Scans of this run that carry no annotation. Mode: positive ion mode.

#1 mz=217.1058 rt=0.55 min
85.0665 138
88.9498 62
105.0334 448
126.0607 69
130.9410 76
160.9893 76
161.0316 79
173.0788 55
173.9900 100
179.0016 227
180.1067 79
191.0143 79
195.0550 289
197.0148 472
204.0524 90
215.0219 403
217.1080 999

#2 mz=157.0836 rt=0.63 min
81.0741 69
112.9757 63
113.9683 75
124.0346 75
124.9847 69
125.0022 323
132.9556 51
140.0465 87
144.9677 66
146.9706 72
147.0475 63
157.0824 999

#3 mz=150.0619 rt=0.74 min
81.0750 133
95.0467 85
95.0859 81
100.0492 89
105.0329 999
106.0373 113
122.0209 137
126.0414 113
135.0481 129
139.0050 101
142.9651 77
148.0580 125
150.0611 496

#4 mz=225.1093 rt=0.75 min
105.0329 147
117.0013 72
117.9780 52
136.9330 52
146.1026 105
153.0144 72
154.9435 115
159.9670 79
161.0610 95
164.1126 108
179.0232 102
179.1087 82
182.1179 69
207.1024 65
208.1661 65
212.0314 105
219.9969 79
225.1089 999

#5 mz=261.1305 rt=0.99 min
95.0506 83
117.0676 86
143.1064 66
150.9923 108
171.0858 86
173.0119 63
180.0862 171
183.1054 77
197.0060 71
217.0742 60
220.0232 60
237.0402 66
243.0343 68
245.1167 88
245.9238 86
249.0561 126
254.9993 68
261.1325 999

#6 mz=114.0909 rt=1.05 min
90.9473 76
114.0916 999

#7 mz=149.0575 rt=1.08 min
79.0577 21
93.0692 15
96.0541 21
105.0349 151
106.0328 19
114.0421 19
116.0309 16
119.0008 11
122.0103 22
131.9264 11
141.0191 13
144.9819 22
149.0600 999

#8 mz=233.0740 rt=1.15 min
77.0382 338
104.9943 223
105.0336 361
161.0954 154
168.9769 177
171.0173 154
179.0047 215
181.0510 169
190.1376 215
192.9229 323
193.9292 131
200.0501 230
209.0690 438
215.0252 999
218.0657 584
228.0048 184

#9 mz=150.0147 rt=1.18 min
104.0079 68
105.0330 999
106.0281 83
106.9372 75
122.0175 170
123.0821 170
126.0492 117
128.0200 83
132.0061 87
133.0423 132
138.0689 136
146.0311 72
150.0146 279

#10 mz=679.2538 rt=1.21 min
105.0393 29
163.0783 32
337.1058 442
338.1060 94
339.1062 38
365.1375 999
366.1388 146
378.1011 34
396.8767 32
409.8304 40
427.3244 33
436.0664 34
448.7682 28
514.9797 27
523.9870 30
551.8860 43
601.3156 45
651.3740 27

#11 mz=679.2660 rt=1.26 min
214.0395 24
243.0968 23
314.7827 22
336.1623 24
337.0544 46
337.1042 305
338.0388 37
338.1124 88
358.1984 21
362.9783 20
365.1368 999
366.1392 107
481.9149 22
536.0576 22
546.9605 22

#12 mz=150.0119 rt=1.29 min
85.9457 261
105.0378 432
106.0385 225
109.0750 207
114.9960 279
122.0226 324
128.0201 189
132.0033 414
150.0157 999

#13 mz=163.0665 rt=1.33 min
80.9433 183
95.0900 303
105.0338 999
116.9738 197
120.9409 239
139.9792 253
145.9854 120

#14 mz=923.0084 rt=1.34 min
229.9221 64
245.9393 66
247.9330 199
248.9184 76
321.9294 223
411.9414 56
431.9509 70
453.9488 84
545.9586 72
565.9625 233
657.9697 70
675.9748 64
677.9789 463
678.9412 58
678.9854 83
789.9898 578
791.0004 110
923.0126 999

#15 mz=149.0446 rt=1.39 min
105.0334 999
128.0162 58
132.0013 99
147.0266 123

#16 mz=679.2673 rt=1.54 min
139.0430 31
169.0167 24
172.9494 21
241.0799 24
291.0810 23
337.1055 441
337.2026 26
338.1100 117
339.1168 24
365.1366 999
366.1407 218
366.1915 35
367.1436 28
427.0064 22
429.0591 23
465.0319 25
508.0054 25
635.8995 31

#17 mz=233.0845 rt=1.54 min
105.0329 835
115.0943 492
139.0359 283
162.0001 343
177.0086 417
188.9602 522
189.0240 283
196.8856 552
197.0144 417
209.0670 999
209.9404 492
210.0593 313
214.9562 313
215.0183 447
216.0295 358
218.0731 761
221.0730 403
223.2794 283

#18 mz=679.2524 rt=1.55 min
222.1044 24
237.0253 20
273.0438 22
306.9514 28
336.0801 30
337.1026 427
338.1086 96
339.1164 31
365.1357 999
366.1374 303
367.1458 46
379.7975 24
549.1537 31
576.0214 23
647.9648 25

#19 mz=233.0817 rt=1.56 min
105.0323 585
131.0486 244
139.0356 329
145.9627 213
176.9944 223
179.0047 266
193.0112 393
196.1102 276
197.0098 585
197.1196 191
200.0480 255
211.9220 223
215.0174 999

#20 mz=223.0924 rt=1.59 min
105.0354 25
151.0780 24
155.9774 27
162.9722 19
165.0754 17
176.9820 23
200.0987 30
202.0440 25
202.1240 21
207.0183 21
212.9778 20
213.0525 29
218.9314 20
223.0946 999

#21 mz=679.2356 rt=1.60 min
189.0549 26
218.0424 36
268.0031 24
337.1052 592
338.1109 187
350.0807 46
365.0581 38
365.1367 999
366.1432 353
367.1343 36
377.8804 31
394.0686 25
397.1174 36
549.5255 30
552.7350 37
555.8798 30
560.8282 28
574.5228 40

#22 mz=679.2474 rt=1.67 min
139.0377 39
164.9908 29
257.0733 25
285.0691 27
337.1065 369
338.1075 151
339.1112 26
351.1928 24
365.0718 37
365.1353 999
366.1416 165
366.9852 26
367.1388 37
425.0598 23
555.6391 28
565.0829 30
579.9326 23
643.2578 25

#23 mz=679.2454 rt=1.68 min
83.0215 25
149.0608 29
314.0755 34
337.0185 29
337.1000 272
338.1081 170
347.8119 29
352.9475 26
365.0934 42
365.1361 999
366.1396 253
400.9193 26
409.0558 32
410.0478 28
469.0614 24
582.9518 28
607.0462 29
667.5143 24

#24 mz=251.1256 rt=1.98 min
105.0291 74
129.0517 57
129.1003 60
145.0351 68
145.1065 108
155.0028 68
173.0069 71
180.9514 63
181.0850 57
199.0655 65
199.9242 60
207.0592 77
208.9930 91
210.0375 54
219.0475 57
225.0567 65
240.0259 88
251.1290 999

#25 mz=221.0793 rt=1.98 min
104.9070 80
105.0344 179
128.9878 83
131.9679 102
152.9451 70
157.0322 115
166.9773 93
176.9909 96
188.9653 54
196.9281 74
197.0436 99
197.0676 80
203.0612 61
203.1732 58
208.9518 83
215.0131 54
218.0664 102
221.0822 999

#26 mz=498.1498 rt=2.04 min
153.0549 394
154.0575 196
170.0528 85
184.0659 85
185.0794 999
209.0806 234
219.0165 155
227.0947 96
277.0792 111
281.1368 87
299.1143 92
317.0789 198
337.1045 128
379.1013 96
391.0760 89
394.0992 87
433.1338 100
498.1521 575

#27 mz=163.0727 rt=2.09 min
105.0329 775
133.0230 98
135.1100 54
152.0599 98
161.0697 66
163.0765 999

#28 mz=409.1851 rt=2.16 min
136.0631 72
160.0498 92
168.9927 72
189.1481 102
191.9680 82
196.0413 77
233.0743 120
241.1513 107
246.1464 84
278.1566 125
319.0207 74
325.0953 95
339.0294 64
388.1983 79
391.2028 217
393.1810 64
404.9268 89
409.1905 999

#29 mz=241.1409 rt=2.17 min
85.0253 51
99.0755 63
139.0744 49
143.0017 49
148.0678 67
160.9361 51
179.0779 79
190.9623 55
207.0635 57
211.1089 85
214.0878 49
222.0746 51
223.0784 55
225.0489 51
225.1094 49
227.9665 69
239.0657 57
241.1440 999

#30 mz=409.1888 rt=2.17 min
149.0579 464
153.0235 383
169.0631 395
172.0879 279
203.0512 279
205.0524 325
212.7556 325
242.0874 290
249.0424 290
266.9237 325
278.1214 383
280.0438 383
308.8070 267
323.3745 395
366.1188 418
373.0862 395
375.8893 360
391.1925 999

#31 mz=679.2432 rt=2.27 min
225.0921 37
257.0809 41
276.9877 36
289.0912 40
315.8743 38
337.1041 532
338.1089 111
365.0836 65
365.1353 999
366.1375 235
367.1441 36
367.1897 32
398.6747 33
400.3674 31
404.7997 38
535.3832 36
610.1251 39
618.9169 36

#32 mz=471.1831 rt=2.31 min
175.0410 54
185.0441 44
190.0584 56
203.0523 76
219.0647 41
225.1338 42
234.0820 46
271.1050 47
277.1129 88
279.0095 56
299.1491 41
370.0610 42
398.7514 42
400.9602 47
469.0870 46
469.1335 46
469.2381 44
471.1862 999

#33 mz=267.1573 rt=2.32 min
85.0664 43
119.0826 48
123.0786 46
128.0643 48
131.0875 50
140.1126 48
141.1298 55
142.0887 43
151.0790 46
163.0730 50
163.1478 46
177.0891 50
200.0532 64
209.0304 46
223.0895 43
246.0992 68
253.0735 55
267.1554 999

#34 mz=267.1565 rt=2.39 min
105.0331 36
123.0821 32
135.1140 42
168.0708 30
183.0318 36
186.9165 48
192.0142 40
209.0744 45
209.1190 87
210.9272 40
222.1115 48
231.1316 33
237.0955 37
242.8740 54
243.0147 36
257.0692 34
265.0187 34
267.1591 999

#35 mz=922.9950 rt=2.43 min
212.9148 88
247.9324 229
250.9109 121
256.9700 80
320.9164 77
321.9318 249
431.9483 133
433.9388 95
451.9438 83
453.9490 266
543.9572 76
546.9628 77
565.9641 356
566.9763 77
677.9789 708
789.9902 999
790.9949 108
791.9788 76

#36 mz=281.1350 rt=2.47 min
99.0458 85
121.0851 85
122.0672 98
123.0423 98
125.0592 81
137.0668 88
149.0847 88
171.1372 81
182.9307 108
188.9977 91
194.1266 112
211.0479 85
236.0954 91
245.3012 108
258.9176 81
265.1452 146
274.1148 98
281.1381 999

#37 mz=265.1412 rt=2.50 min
105.0344 163
106.0371 88
159.0677 55
160.0763 64
173.0092 55
186.0568 66
195.0473 55
207.1008 737
215.0234 77
231.0246 64
232.0822 55
238.0613 59
244.1096 57
245.0720 81
247.1687 61
249.0649 73
258.9384 57
265.1375 999

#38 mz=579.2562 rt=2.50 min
207.0925 143
220.0746 53
247.0273 59
265.0714 61
265.1056 87
265.1425 666
266.1480 55
267.0590 108
267.1561 284
281.1313 61
295.1564 71
337.1050 999
338.0215 80
338.0717 55
338.1066 149
365.1334 58
367.1735 56
513.2171 66

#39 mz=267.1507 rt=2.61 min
117.0000 189
127.0701 201
150.9891 149
157.0632 143
159.0844 195
164.0816 155
183.0691 155
189.1127 143
193.0985 161
201.0919 155
204.0845 436
209.1151 212
215.0182 155
216.0323 178
234.0888 155
249.1137 999
249.1439 436
249.3091 195

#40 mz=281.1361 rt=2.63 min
86.0992 79
108.0471 70
114.0146 84
121.0496 87
139.9075 101
164.0754 112
165.0876 84
187.0781 70
188.9219 70
203.0558 129
203.1062 73
210.0558 101
211.0721 70
220.1082 70
251.1239 98
267.0547 81
269.9257 93
281.1396 999

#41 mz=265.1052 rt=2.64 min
105.0365 107
109.0684 77
136.0775 80
158.0455 77
165.0863 83
167.1041 87
178.9843 83
203.0062 83
205.0354 80
205.0831 70
211.0727 133
217.0351 77
221.1497 107
244.0942 77
249.0472 87
249.0997 107
263.1294 130
265.1025 999

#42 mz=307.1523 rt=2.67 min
99.0785 541
105.0320 666
121.1126 750
145.0465 999
145.1017 666
181.0148 541
185.0975 562
227.1009 541
233.1439 520
239.0002 625
250.1080 520
259.0901 583
269.2037 520
285.1139 687
289.1100 687
301.0301 895
305.0284 562
305.1473 625

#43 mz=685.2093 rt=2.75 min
181.0499 103
182.0529 66
237.0345 68
249.1133 103
267.1550 97
331.1384 62
346.0773 68
351.1730 72
365.1363 86
366.1384 130
368.1711 103
369.2229 201
372.0094 70
416.8317 64
445.1571 68
524.1927 62
624.0058 66
685.2072 999

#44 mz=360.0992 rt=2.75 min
105.0334 150
131.0498 97
136.0347 113
161.0602 107
163.0339 160
163.0763 999
164.0842 183
166.1306 93
213.1072 143
239.0708 110
273.1080 110
278.1045 117
285.1347 113
307.1397 133
319.1014 186
319.1669 133
325.9944 97
343.1403 183

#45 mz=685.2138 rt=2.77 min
147.0689 71
164.0789 76
182.0600 68
213.0104 90
267.0951 68
297.0966 87
301.1418 71
337.1067 76
345.1682 76
371.0010 85
375.1766 74
397.0915 74
407.0977 71
466.5713 71
489.5838 71
501.0144 85
501.1180 71
685.2079 999

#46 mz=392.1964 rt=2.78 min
121.0275 94
139.0452 114
163.1109 91
167.0750 169
172.0646 189
177.0918 146
193.0866 205
208.1030 98
215.0265 107
221.1122 85
260.1522 999
261.1545 143
292.1496 88
295.1402 130
350.2393 114
355.0518 88
373.0657 107
392.2017 374

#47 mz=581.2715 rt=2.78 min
140.9858 23
181.0531 32
186.9036 20
249.1497 26
265.1403 42
266.9251 21
267.1560 999
268.1609 133
297.1365 26
315.0805 23
337.1040 185
338.1021 52
338.2044 24
523.2809 32
557.1857 20
561.5529 21

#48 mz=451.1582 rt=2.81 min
83.0510 42
101.0567 36
109.0658 38
151.0808 56
157.0334 42
178.0769 44
214.0900 41
215.0202 47
248.0392 41
282.0812 48
319.1133 89
323.0835 45
324.0644 39
328.1009 52
367.4096 44
396.2054 38
427.2970 48
451.1597 999

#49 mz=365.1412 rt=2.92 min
97.0996 235
99.1214 333
110.0286 225
124.0543 343
135.0480 303
165.0282 245
203.0274 235
219.1459 362
222.1162 255
236.1431 999
245.0720 274
269.1245 284
278.1350 431
283.0830 225
292.0792 245
306.0916 274
347.1069 352
349.1618 245

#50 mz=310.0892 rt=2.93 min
105.0696 485
155.1108 388
167.0706 569
167.0976 430
181.0502 416
190.0113 444
209.0089 374
224.0007 388
224.1159 388
237.0235 416
251.1410 513
257.0795 569
258.0420 388
291.0880 610
293.1317 388
295.0844 458
308.1562 430
310.0870 999

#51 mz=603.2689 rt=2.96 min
158.8220 30
179.0428 30
189.0451 33
207.0504 36
227.0614 151
245.0675 296
246.0701 73
263.0806 469
265.0828 27
307.1490 43
337.1074 38
365.1283 51
415.0395 31
415.1649 999
416.1660 199
417.1740 71
419.1736 33
433.1760 73

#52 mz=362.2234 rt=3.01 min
80.0546 297
87.0429 256
89.0610 456
105.0311 353
107.0470 179
111.0727 230
124.0816 487
125.1131 179
133.0853 318
155.1052 210
163.0767 999
164.0802 348
173.1053 174
177.1133 195
185.1295 205
199.1272 251
269.1215 230
294.9747 179

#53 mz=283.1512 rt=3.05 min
84.9587 62
105.0326 108
141.0915 62
153.1270 62
173.0920 59
176.0343 65
177.0128 59
187.0814 67
195.1043 65
197.0130 65
203.1436 70
218.0854 100
229.9885 65
237.9892 100
252.1912 70
267.1504 102
277.1241 110
283.1518 999

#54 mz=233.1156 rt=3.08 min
105.0339 141
112.0468 71
118.9418 94
161.0162 71
163.0288 76
169.0135 88
179.0073 76
191.0599 73
195.0144 71
197.0146 76
198.0642 73
205.0007 65
209.0670 226
210.9393 103
215.0291 109
218.0752 71
222.0833 65
233.1177 999

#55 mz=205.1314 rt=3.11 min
84.9615 84
105.0334 261
119.0069 94
124.0882 91
133.0337 81
165.1135 190
173.0681 67
178.1178 306
179.1035 57
181.0386 54
184.0727 128
184.0931 116
186.9487 62
189.0954 64
196.1364 89
197.0134 54
202.0657 79
205.1302 999

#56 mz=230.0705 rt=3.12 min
77.0384 22
95.0491 23
105.0337 593
106.0375 76
149.0603 132
150.0626 71
160.9908 90
163.0279 69
179.0029 129
181.0379 45
197.0120 252
198.0166 31
207.0515 55
212.1007 25
215.0236 371
216.0224 23
225.0637 38
230.0704 999

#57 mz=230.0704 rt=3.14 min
77.0379 28
100.9903 11
105.0330 456
106.0364 41
149.0591 140
150.0631 66
160.9905 34
163.0274 47
179.0018 125
181.0376 52
197.0120 145
207.0540 41
208.0572 15
212.1026 21
215.0231 297
216.0258 30
225.0651 64
230.0706 999

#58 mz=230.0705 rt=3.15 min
77.0368 33
105.0326 535
106.0415 56
149.0598 170
150.0615 99
163.0230 59
178.9514 26
179.0013 72
188.0769 23
197.0115 238
197.9621 23
198.0183 28
207.0593 39
215.0213 277
222.0600 26
225.0710 34
226.0666 34
230.0701 999

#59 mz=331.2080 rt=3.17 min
105.0340 75
105.0679 23
123.1182 45
135.0854 27
143.1039 24
149.0594 648
165.0920 24
167.0596 26
184.0522 31
195.0201 23
195.1010 24
209.1076 29
225.0674 34
227.1123 37
230.0689 48
265.0098 23
329.1955 95
331.2079 999

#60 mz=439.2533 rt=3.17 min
80.0558 26
89.0587 113
133.0854 98
144.0819 70
166.0925 59
177.1142 36
188.1019 114
210.1136 27
221.1393 40
232.9182 29
233.0783 999
237.1037 27
283.0218 26
334.1020 27
397.0454 28
399.0913 30
437.1276 33
437.2473 57

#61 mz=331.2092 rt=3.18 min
105.0310 49
149.0597 964
150.0644 26
156.0803 25
165.0574 30
174.0891 20
199.1560 20
213.1241 19
219.0920 27
229.0807 42
230.0709 22
231.0331 23
243.0542 22
243.0859 43
256.0981 19
285.0614 57
329.1967 168
331.2091 999

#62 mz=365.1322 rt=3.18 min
105.0336 26
111.0577 25
195.1222 21
210.9927 21
213.0678 23
223.1297 20
229.0690 32
230.0670 27
241.0299 21
249.0859 25
271.0886 27
282.0728 33
292.8734 35
306.1444 30
352.0117 36
363.1448 52
363.1783 21
365.1359 999

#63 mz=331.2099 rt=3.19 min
105.0319 51
140.9994 47
149.0604 999
150.0625 97
182.0639 43
208.0629 37
215.0233 80
215.1857 48
230.0697 39
233.9444 37
237.0718 44
239.1119 32
248.0728 34
289.0544 42
299.0771 59
306.0986 45
329.1903 74
331.2080 913

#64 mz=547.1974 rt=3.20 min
233.0799 113
337.1042 999
338.1067 244
339.1092 35

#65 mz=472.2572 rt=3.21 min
89.0558 53
210.1163 66
232.1308 56
233.0445 48
233.0801 128
233.1194 50
242.0779 47
252.9234 52
264.1435 52
265.1442 56
267.0488 52
298.1652 52
304.1252 48
334.0635 69
349.1377 48
469.2492 233
469.7803 83
472.2557 999

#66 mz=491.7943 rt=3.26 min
87.0496 555
89.0599 839
102.0672 395
133.0858 999
166.0865 370
177.1052 481
215.0248 395
232.1301 679
249.1048 382
254.1365 728
298.6775 493
307.2650 382
331.1506 506
385.0515 382
427.4655 432
480.7983 407
483.7911 580
489.2156 456

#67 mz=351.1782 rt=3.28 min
105.0340 56
162.0674 62
203.0737 67
207.0886 85
217.0765 65
228.9740 56
235.0907 388
249.1177 111
277.1084 119
279.1529 77
312.0889 63
323.1281 58
324.9889 54
333.2082 71
349.1273 58
349.1678 152
349.1997 225
351.1808 999

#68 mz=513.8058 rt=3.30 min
89.0562 469
127.1179 282
133.0843 731
135.1171 771
177.1089 322
193.1573 449
211.1695 999
225.1172 215
247.1073 315
254.1447 476
277.1107 315
293.0662 248
314.9609 241
332.1311 261
437.0090 208
499.8203 335
505.2919 288
506.8027 241

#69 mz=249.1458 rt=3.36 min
98.0741 50
99.0436 46
121.0984 38
124.0863 64
136.9274 53
150.0601 47
154.9429 36
173.0791 66
178.9962 68
198.0126 35
213.1259 68
215.0203 113
229.0497 52
239.0962 49
243.0246 38
243.1011 53
246.0443 46
249.1463 999

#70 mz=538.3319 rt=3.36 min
80.0587 148
89.0597 652
133.0880 999
146.0936 215
177.1113 702
188.1018 148
199.1240 185
221.1396 193
283.1763 123
309.1893 131
337.1089 280
338.1110 129
426.0698 106
439.1824 104
456.0778 129
481.1692 104
517.9630 106
520.0817 109

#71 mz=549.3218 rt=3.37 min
87.0442 46
89.0596 234
133.0850 108
144.0772 52
166.0917 57
177.1169 34
199.1336 27
209.8958 35
221.1412 52
230.1542 45
232.1303 88
233.0786 113
233.1123 42
243.1492 34
298.1697 57
337.1044 999
338.1087 208
342.7162 32

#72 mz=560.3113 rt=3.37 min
89.0616 89
133.0894 160
188.1028 60
232.1297 68
276.1514 60
277.0985 61
304.0794 73
337.1034 181
365.1402 82
485.3463 63
493.1981 84
503.1016 55
549.8173 66
557.3057 87
557.8202 74
557.8564 97
558.3342 78
560.3110 999

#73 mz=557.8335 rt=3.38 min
89.0592 896
133.0857 514
179.0379 544
179.1082 646
241.0760 514
259.0927 999
277.0936 588
337.1108 646
349.1595 661
416.6646 470
423.2242 588
471.1292 558
504.1645 485
514.1263 764
529.5163 455
549.8265 558
554.3023 602
555.2012 617

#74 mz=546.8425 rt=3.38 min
89.0591 224
131.0713 42
133.0858 68
155.1004 38
166.0888 55
177.1185 68
230.1549 53
232.1292 67
233.0771 185
243.1622 73
280.0869 42
337.1052 999
338.1081 248
339.1125 75
339.1412 43
405.1378 46
514.2144 44
530.1930 41

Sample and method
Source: Homo sapiens
MS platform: maXis
Material: feces
Title: Danone fermentation study
MassIVE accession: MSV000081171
